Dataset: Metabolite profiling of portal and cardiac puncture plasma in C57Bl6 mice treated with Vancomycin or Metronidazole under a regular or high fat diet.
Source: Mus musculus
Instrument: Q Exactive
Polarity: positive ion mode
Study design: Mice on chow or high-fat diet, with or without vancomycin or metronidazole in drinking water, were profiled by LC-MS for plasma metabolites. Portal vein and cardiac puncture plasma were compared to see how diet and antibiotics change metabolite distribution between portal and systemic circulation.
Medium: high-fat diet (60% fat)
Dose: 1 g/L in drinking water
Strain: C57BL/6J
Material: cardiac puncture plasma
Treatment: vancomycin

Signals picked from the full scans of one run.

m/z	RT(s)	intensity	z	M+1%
139.097	540	2.0e5	-	-
102.127	541	2.7e6	-	-
143.153	541	2.9e5	-	-
651.393	542	4.2e5	-	-
650.390	542	1.5e6	2	59
102.127	543	2.8e6	-	-
84.959	543	1.3e6	-	-
118.080	544	2.7e6	-	-
90.525	544	2.5e5	-	-
126.054	545	2.3e5	-	-
273.119	545	9.5e5	-	-
330.145	545	2.4e5	-	-
156.041	545	2.0e6	-	-
491.301	545	2.7e5	-	-
258.142	545	2.3e5	-	-
294.211	545	5.5e5	-	-
158.039	545	2.0e5	-	-
102.127	546	2.5e6	-	-
86.096	547	1.9e5	-	-
628.879	547	3.0e5	2	59
276.201	547	2.2e6	1	12
159.123	548	1.4e6	-	-
673.405	549	3.6e5	-	-
141.113	549	2.9e5	-	-
102.127	549	2.7e6	-	-
672.403	550	1.1e6	2	71
278.216	550	4.0e5	1	14
454.280	551	1.8e5	-	-
157.169	551	2.8e6	1	9
173.077	551	3.5e5	-	-
243.181	551	3.0e5	-	-
162.142	552	2.3e5	-	-
229.117	552	3.5e5	1	13
112.086	554	1.9e6	-	-
174.134	554	5.7e5	-	-
162.111	555	2.6e6	-	-
241.029	555	6.7e5	1	7
84.959	555	6.4e5	-	-
217.153	555	2.1e5	-	-
140.606	556	8.7e5	-	-
140.603	556	1.8e5	-	-
110.581	556	2.0e5	-	-
95.060	556	1.8e5	-	-
279.202	556	6.2e5	-	-
293.199	556	3.7e5	-	-
81.017	556	2.2e5	-	-
259.069	557	2.5e5	-	-
197.100	557	1.5e6	1	7
694.415	557	7.8e5	1	36
176.115	558	1.4e6	-	-
130.097	558	5.5e5	-	-
371.210	558	4.9e5	1	15
694.917	558	4.9e5	2	58
158.091	558	2.9e5	-	-
144.101	558	3.2e5	1	7
469.291	558	2.0e5	3	49
287.140	559	4.4e5	1	19
468.956	559	3.6e5	-	-
110.071	560	6.4e5	-	-
189.133	560	5.1e5	1	10
118.086	561	2.7e6	-	-
102.127	561	2.5e6	-	-
322.152	561	3.6e5	-	-
240.027	561	2.3e5	-	-
245.074	562	3.0e5	-	-
110.071	562	9.3e5	1	7
133.096	562	9.0e5	-	-
157.073	562	3.3e5	1	6
200.040	562	1.9e5	-	-
102.127	563	2.7e6	-	-
111.055	563	1.9e5	-	-
115.086	563	5.1e5	-	-
75.099	563	4.8e5	-	-
84.959	564	4.7e5	-	-
672.403	564	3.8e5	-	-
170.024	564	2.0e5	-	-
70.065	564	2.0e5	-	-
178.058	565	2.4e6	1	6
716.429	565	5.5e5	2	70
484.300	565	1.9e5	-	-
115.086	565	1.5e6	1	6
194.032	565	2.2e5	1	8
89.107	565	6.8e5	-	-
70.065	565	2.3e5	-	-
212.102	566	4.3e5	-	-
483.966	566	3.3e5	-	-
155.078	566	5.1e5	-	-
102.127	566	2.5e6	-	-
483.632	566	4.5e5	-	-
89.107	568	1.5e6	1	5
72.080	568	1.0e6	1	5
118.085	569	1.7e6	-	-
70.065	570	2.1e5	-	-
115.086	570	1.1e6	-	-
221.148	570	4.0e5	-	-
135.101	570	3.0e5	-	-
694.917	570	2.2e5	-	-
118.064	570	2.8e5	-	-
129.101	571	2.8e6	1	6
102.127	571	2.5e6	-	-
